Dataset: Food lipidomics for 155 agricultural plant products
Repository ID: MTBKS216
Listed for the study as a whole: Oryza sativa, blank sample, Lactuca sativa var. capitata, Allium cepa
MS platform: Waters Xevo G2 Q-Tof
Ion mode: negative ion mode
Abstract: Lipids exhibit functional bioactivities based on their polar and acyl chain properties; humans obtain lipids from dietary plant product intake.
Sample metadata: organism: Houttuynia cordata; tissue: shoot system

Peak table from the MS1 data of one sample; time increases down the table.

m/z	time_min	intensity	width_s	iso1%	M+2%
322.7138	13.82	3.2e2	2	-	-
257.8191	13.83	2.9e2	2	-	-
144.8863	13.83	2.9e2	2	-	-
120.0173	13.83	2.2e2	2	-	-
182.8415	13.83	1.6e2	3	-	-
187.8604	13.83	3.2e2	2	-	-
221.8323	13.84	7.2e2	2	-	-
160.8411	13.84	5.1e2	2	-	-
111.0091	13.84	4.3e2	2	-	-
261.8972	13.84	2.1e2	3	-	-
219.8500	13.85	6.1e2	3	-	-
180.9205	13.85	2.4e2	2	-	-
278.7371	13.85	2.0e2	3	-	-
206.9673	13.85	1.6e2	3	-	-
195.8103	13.85	4.2e2	2	-	-
106.0414	13.86	2.1e2	3	-	-
320.7152	13.86	5.1e2	2	-	-
178.9808	13.86	3.1e2	2	-	-
144.8806	13.87	3.2e2	1	-	-
318.7178	13.87	2.9e2	1	-	-
141.0201	13.87	1.9e2	2	-	-
221.8460	13.87	4.4e2	2	-	-
210.9498	13.87	3.8e2	3	-	-
134.0347	13.87	1.8e2	3	-	-
197.8092	13.88	6.6e2	3	-	-
219.8464	13.89	6.8e2	2	-	-
133.0152	13.89	2.8e2	2	-	-
137.0100	13.89	2.6e2	2	-	-
142.8832	13.89	2.3e2	8	-	-
164.8362	13.89	2.0e2	3	-	-
100.9341	13.89	1.9e2	2	-	-
121.0420	13.90	2.2e2	3	-	-
111.0119	13.90	5.4e2	2	-	-
191.0178	13.90	9.0e2	4	-	-
257.8234	13.90	2.6e2	2	-	-
261.8933	13.91	2.0e2	2	-	-
134.8680	13.92	5.0e2	4	-	-
109.0439	13.92	5.2e2	2	-	-
189.8630	13.92	3.0e2	2	-	-
180.8381	13.93	7.5e2	1	-	-
